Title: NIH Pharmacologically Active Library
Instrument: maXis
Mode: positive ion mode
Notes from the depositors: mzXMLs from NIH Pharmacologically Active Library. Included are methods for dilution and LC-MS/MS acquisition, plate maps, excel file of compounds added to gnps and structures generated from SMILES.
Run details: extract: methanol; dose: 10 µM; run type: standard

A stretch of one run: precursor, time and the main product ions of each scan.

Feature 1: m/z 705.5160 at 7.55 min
- STRONG, > 40 %: 705.515
- MEDIUM, 10–40 %: 187.073; 197.069; 227.967; 265.961; 346.275; 383.266; 437.158; 440.209; 487.308; 516.340; 529.077; 537.387; 538.393; 571.734; 617.360; 632.145; 643.960; 655.073; 702.129; 702.768; 703.444

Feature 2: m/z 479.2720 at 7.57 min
- STRONG, > 40 %: 479.267
- MEDIUM, 10–40 %: 115.058; 128.953; 199.061; 203.069; 227.091; 247.243; 252.089; 374.326; 408.827
- WEAK, ≤ 10 %: 123.139; 191.921; 207.951; 254.284; 286.094; 331.206; 387.232; 399.170; 416.221; 427.072; 447.102; 449.753

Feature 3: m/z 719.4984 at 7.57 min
- STRONG, > 40 %: 719.488
- MEDIUM, 10–40 %: 163.938; 233.011; 272.871; 274.877; 301.212; 334.889; 346.776; 445.274; 457.468; 474.508; 537.401; 538.398; 580.712; 594.254; 614.126; 661.427; 673.501; 677.924; 706.414; 713.441; 715.830

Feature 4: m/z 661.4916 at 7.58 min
- STRONG, > 40 %: 155.065; 165.939; 218.994; 237.953; 240.073; 251.174; 271.168; 291.210; 327.086; 385.252; 386.241; 389.216; 439.205; 462.874; 479.755; 551.314; 551.356; 552.347; 563.248; 571.783; 602.374; 641.604

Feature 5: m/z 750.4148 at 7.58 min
- STRONG, > 40 %: 385.248; 694.367; 709.381; 710.376; 711.380; 712.352
- MEDIUM, 10–40 %: 188.104; 231.219; 237.109; 330.110; 507.183; 523.384; 537.384; 591.375; 604.790; 642.799; 678.318; 693.346; 712.391; 721.865; 747.491; 748.513

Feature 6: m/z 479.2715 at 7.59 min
- STRONG, > 40 %: 50.920; 149.021; 184.973; 217.093; 227.124; 235.091; 248.783; 283.826; 285.132; 287.108; 288.983; 336.856; 342.221; 423.223; 430.286; 443.264; 465.370; 476.292; 476.328; 477.183; 477.265; 477.439

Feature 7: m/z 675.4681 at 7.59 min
- STRONG, > 40 %: 537.394; 675.459
- MEDIUM, 10–40 %: 162.933; 213.129; 228.145; 311.254; 378.946; 397.867; 435.272; 450.303; 475.289; 479.278; 537.545; 538.407; 539.378; 548.817; 629.436; 646.297; 647.461; 657.446; 664.410; 673.424

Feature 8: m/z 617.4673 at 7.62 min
- STRONG, > 40 %: 240.959; 242.957; 577.340
- MEDIUM, 10–40 %: 87.065; 111.045; 117.052; 157.122; 162.956; 164.931; 168.936; 186.940; 218.109; 224.946; 267.187; 315.103; 360.319; 403.172; 409.145; 410.131; 579.329; 580.342; 615.710

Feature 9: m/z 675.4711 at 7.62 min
- STRONG, > 40 %: 176.145; 415.928; 537.393; 538.392
- MEDIUM, 10–40 %: 76.963; 117.090; 129.990; 216.978; 218.082; 233.011; 241.141; 275.121; 289.053; 299.132; 305.027; 332.101; 342.729; 342.788; 495.277; 562.870; 593.691; 617.474

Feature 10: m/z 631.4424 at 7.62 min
- STRONG, > 40 %: 631.437
- MEDIUM, 10–40 %: 183.066; 526.330; 578.877; 585.414; 628.410
- WEAK, ≤ 10 %: 87.888; 149.045; 163.151; 230.937; 243.955; 310.085; 350.153; 457.315; 463.015; 492.534; 568.366; 586.434; 592.668; 596.624; 629.102; 629.886

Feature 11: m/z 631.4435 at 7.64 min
- STRONG, > 40 %: 631.435
- MEDIUM, 10–40 %: 132.082; 159.094; 172.116; 184.878; 185.886; 227.040; 301.068; 315.188; 325.827; 328.167; 337.159; 357.063; 386.237; 519.380; 529.393; 532.379; 553.325; 575.281; 627.939; 628.368; 629.080

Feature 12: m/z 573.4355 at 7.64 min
- STRONG, > 40 %: 573.434
- MEDIUM, 10–40 %: 107.962; 109.101; 128.953; 130.986; 168.932; 184.886; 240.956; 242.921; 243.098; 269.868; 356.344; 357.190; 360.036; 409.157; 439.287; 441.259; 488.949; 489.354; 548.336; 549.362; 571.387

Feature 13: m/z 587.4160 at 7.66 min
- STRONG, > 40 %: 587.410
- MEDIUM, 10–40 %: 289.118; 329.174; 422.028; 547.326; 563.116; 584.864
- WEAK, ≤ 10 %: 151.057; 171.183; 205.090; 239.016; 285.804; 286.226; 309.122; 313.149; 327.169; 344.785; 348.171; 439.205; 560.427; 574.022; 575.387

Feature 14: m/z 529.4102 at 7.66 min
- STRONG, > 40 %: 529.406
- MEDIUM, 10–40 %: 112.111; 140.148; 143.011; 144.022; 149.140; 155.088; 175.006; 302.932; 342.272; 403.909; 407.975; 520.624; 526.317; 526.550; 527.312; 527.348; 527.403
- WEAK, ≤ 10 %: 136.125; 185.892; 200.973; 430.291

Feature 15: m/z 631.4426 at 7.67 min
- STRONG, > 40 %: 631.436
- MEDIUM, 10–40 %: 90.980; 115.130; 155.947; 188.140; 198.116; 223.063; 226.046; 237.122; 268.993; 276.924; 301.872; 361.155; 406.184; 451.287; 503.318; 549.120; 554.291; 585.433; 589.504; 628.888; 629.412

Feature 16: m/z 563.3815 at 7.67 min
- STRONG, > 40 %: 107.969; 158.959; 226.950; 255.196; 276.126; 279.094; 310.327; 355.233; 387.780; 423.477; 437.213; 449.281; 459.220; 525.376; 532.260; 536.272; 540.252; 558.949; 561.031; 561.295; 561.392; 561.430

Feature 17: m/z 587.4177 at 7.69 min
- STRONG, > 40 %: 587.414
- MEDIUM, 10–40 %: 155.063; 159.087; 184.884; 193.009; 198.237; 211.143; 233.115; 324.819; 335.188; 347.232; 349.197; 364.187; 381.236; 385.198; 397.466; 521.792; 538.441; 544.127; 554.361; 575.382; 584.852

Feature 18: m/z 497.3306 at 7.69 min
- STRONG, > 40 %: 159.879; 225.854; 249.895; 330.150; 369.206; 370.202; 393.698; 439.288; 495.388; 495.521; 497.330
- MEDIUM, 10–40 %: 122.066; 174.995; 211.108; 270.316; 278.148; 290.796; 333.820; 336.790; 472.278; 494.303; 495.297

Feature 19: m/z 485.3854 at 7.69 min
- STRONG, > 40 %: 485.378
- MEDIUM, 10–40 %: 111.039; 113.062; 140.953; 140.983; 223.022; 245.840; 246.128; 262.242; 274.251; 281.971; 283.806; 284.823; 319.144; 367.118; 378.315; 403.137; 443.818; 483.272; 483.368
- WEAK, ≤ 10 %: 317.195; 482.257

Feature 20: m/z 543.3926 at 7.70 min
- STRONG, > 40 %: 543.386
- MEDIUM, 10–40 %: 161.104; 214.118; 315.192
- WEAK, ≤ 10 %: 98.067; 149.135; 184.897; 252.873; 277.219; 283.263; 303.050; 336.852; 382.286; 449.285; 497.299; 498.383; 499.085; 526.276; 526.828; 540.373; 540.799; 541.456

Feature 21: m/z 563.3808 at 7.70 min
- STRONG, > 40 %: 563.375
- MEDIUM, 10–40 %: 90.977; 109.104; 133.990; 158.971; 164.109; 207.071; 251.158; 262.159; 273.865; 296.913; 312.125; 367.839; 434.292; 466.289; 479.429; 503.278; 528.328; 560.384; 561.379; 561.434; 561.818

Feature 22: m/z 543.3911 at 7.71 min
- STRONG, > 40 %: 543.385
- MEDIUM, 10–40 %: 116.931; 160.117; 173.138; 298.166; 345.199; 377.355
- WEAK, ≤ 10 %: 109.101; 142.902; 197.892; 221.973; 227.112; 261.134; 309.220; 325.174; 335.214; 373.433; 380.179; 441.301; 521.319; 540.525; 541.298

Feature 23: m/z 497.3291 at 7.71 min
- STRONG, > 40 %: 119.087; 154.949; 158.966; 184.892; 207.019; 217.122; 226.950; 232.097; 233.032; 233.802; 251.114; 266.007; 270.303; 305.177; 307.797; 315.881; 325.676; 356.750; 369.207; 369.379; 441.225; 450.378

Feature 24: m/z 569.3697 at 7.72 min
- STRONG, > 40 %: 567.367; 569.365
- MEDIUM, 10–40 %: 129.048; 133.086; 142.911; 158.996; 163.114; 176.981; 203.131; 235.130; 283.259; 346.780; 352.141; 395.670; 398.288; 455.249; 455.351; 482.313; 532.871; 551.323; 559.301; 567.256

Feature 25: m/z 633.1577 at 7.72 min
- STRONG, > 40 %: 631.435; 633.149
- MEDIUM, 10–40 %: 162.121; 204.959; 210.063; 223.060; 226.950; 237.876; 266.995; 287.023; 315.152; 323.060; 331.116; 346.800; 361.268; 381.293; 399.261; 461.265; 491.311; 593.924; 598.395; 630.526

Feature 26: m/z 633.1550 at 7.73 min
- STRONG, > 40 %: 631.441; 633.152
- MEDIUM, 10–40 %: 102.935; 111.890; 141.068; 149.045; 167.057; 182.891; 193.100; 207.042; 251.142; 259.106; 268.007; 302.059; 354.940; 357.065; 372.168; 429.295; 449.259; 568.376; 569.377; 631.359

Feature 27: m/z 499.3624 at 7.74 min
- STRONG, > 40 %: 499.356
- MEDIUM, 10–40 %: 109.029; 122.041; 132.082; 158.964; 175.040; 186.149; 193.141; 223.122; 224.072; 250.074; 252.880; 274.109; 348.174; 360.338; 369.208; 388.109; 441.200; 452.204; 454.366; 496.420; 497.332

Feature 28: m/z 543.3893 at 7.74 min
- STRONG, > 40 %: 177.163; 184.897; 250.175; 262.926; 282.145; 283.252; 318.855; 334.154; 350.943; 364.236; 365.125; 366.824; 369.206; 483.848; 499.400; 503.259; 505.051; 540.122; 540.279; 540.409; 540.862; 541.381

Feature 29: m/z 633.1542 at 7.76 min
- STRONG, > 40 %: 631.454; 633.149
- MEDIUM, 10–40 %: 99.907; 107.965; 129.983; 174.130; 184.780; 191.188; 197.109; 223.105; 226.043; 270.997; 282.065; 319.048; 327.180; 356.055; 465.163; 537.346; 563.379; 597.402; 597.781; 627.391

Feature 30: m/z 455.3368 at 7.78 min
- STRONG, > 40 %: 166.165; 184.886; 185.081; 186.122; 209.169; 215.795; 235.060; 250.732; 262.139; 280.185; 290.154; 313.825; 347.172; 376.195; 395.421; 427.034; 434.333; 438.178; 452.403; 453.278; 453.322; 453.446
